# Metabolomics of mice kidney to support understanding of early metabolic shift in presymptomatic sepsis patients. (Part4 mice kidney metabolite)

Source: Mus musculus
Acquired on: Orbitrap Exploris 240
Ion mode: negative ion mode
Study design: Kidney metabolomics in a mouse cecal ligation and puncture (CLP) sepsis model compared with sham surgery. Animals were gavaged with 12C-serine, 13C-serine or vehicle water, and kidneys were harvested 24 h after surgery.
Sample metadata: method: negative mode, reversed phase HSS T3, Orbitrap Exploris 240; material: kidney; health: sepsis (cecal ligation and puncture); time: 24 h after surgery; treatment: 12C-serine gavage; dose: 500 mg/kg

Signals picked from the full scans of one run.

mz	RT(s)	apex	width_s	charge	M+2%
464.943	126	9.0e4	4	1	-
375.918	126	8.1e4	4	-	-
156.952	126	6.8e4	3	-	-
376.927	126	6.8e4	4	-	-
346.880	127	2.1e5	6	1	-
420.916	127	1.4e5	5	1	-
332.900	127	1.1e5	5	-	-
410.887	127	6.5e4	5	1	32
392.885	128	8.0e4	6	-	-
377.898	128	7.2e4	6	-	-
178.920	128	2.1e5	7	-	-
223.918	128	1.6e5	7	-	-
262.909	128	1.1e5	4	-	-
261.073	128	7.6e4	4	-	-
213.889	129	3.5e5	10	-	-
215.886	129	2.2e5	10	-	-
179.928	129	7.1e4	9	-	-
260.909	129	6.8e4	7	-	-
334.880	129	6.5e4	6	-	-
244.130	130	2.5e5	4	1	-
169.899	130	9.2e4	10	-	-
379.877	130	6.5e4	6	-	-
157.968	131	9.5e4	3	-	-
203.997	131	1.1e5	4	-	-
341.984	133	1.5e5	4	-	-
343.981	133	9.4e4	4	-	-
352.013	133	8.8e4	4	-	-
102.934	134	6.9e4	5	-	-
201.957	136	2.4e5	3	-	-
157.968	136	1.5e5	3	-	-
173.963	136	1.2e5	3	-	-
99.926	136	9.0e4	4	-	-
207.837	138	4.9e5	8	1	-
205.840	138	4.6e5	8	-	-
161.850	138	2.1e5	8	-	-
163.847	138	1.9e5	8	-	-
123.902	138	1.4e5	13	-	-
293.885	138	8.1e4	7	-	-
265.890	138	7.8e4	7	-	-
116.929	139	2.7e5	17	-	-
119.908	139	1.1e5	6	-	-
101.934	139	8.7e4	3	-	-
134.895	139	8.0e4	3	-	-
115.921	139	6.9e4	3	-	-
237.055	139	1.3e5	4	-	-
451.905	140	4.3e5	4	1	6
442.017	140	4.3e5	3	-	-
282.937	140	3.1e5	4	-	-
248.976	140	2.5e5	4	-	-
385.983	140	2.5e5	3	-	-
510.005	140	2.4e5	4	-	-
360.953	140	2.4e5	4	1	-
348.859	140	2.2e5	12	1	-
304.869	140	2.2e5	13	1	-
293.975	140	2.1e5	4	1	11
352.022	140	1.9e5	3	-	-
463.999	140	1.9e5	3	1	-
233.953	140	1.6e5	3	-	-
310.882	140	1.5e5	4	-	-
301.982	140	1.4e5	4	-	-
232.931	140	1.4e5	5	-	-
290.987	140	1.3e5	4	-	-
336.992	140	1.3e5	4	-	-
223.924	140	1.3e5	4	-	-
326.964	140	1.2e5	4	-	-
614.838	140	1.2e5	4	1	-
284.934	140	1.2e5	4	-	-
338.972	140	1.1e5	4	-	-
273.917	140	1.1e5	4	-	-
238.948	140	1.1e5	4	-	-
350.925	140	1.0e5	4	1	35
405.899	140	9.5e4	4	-	-
188.941	140	9.3e4	5	1	-
305.944	140	9.1e4	4	-	-
290.971	140	8.6e4	4	-	-
158.908	140	6.9e4	5	-	-
230.966	140	6.7e4	4	-	-
717.884	140	6.7e4	4	-	-
341.993	140	6.6e4	3	-	-
229.937	140	6.6e4	6	-	-
157.931	140	6.4e4	5	-	-
228.919	140	6.4e4	4	-	-
272.909	141	3.7e5	4	-	-
160.842	141	2.4e5	5	-	-
274.906	141	2.4e5	4	-	-
162.839	141	2.3e5	6	-	-
308.885	141	1.6e5	4	-	-
283.946	141	1.1e5	4	-	-
406.959	141	9.4e4	4	-	-
499.976	141	7.7e4	3	-	-
275.913	141	6.9e4	4	-	-
164.836	141	6.7e4	6	-	-
134.865	142	2.1e5	5	-	-
155.874	142	2.0e5	5	-	-
157.872	142	1.1e5	5	-	-
170.833	142	9.1e4	8	-	-
255.822	143	1.1e5	31	-	-
285.874	144	1.4e5	4	-	-
115.004	144	1.2e5	4	-	-
295.903	144	1.1e5	4	-	-
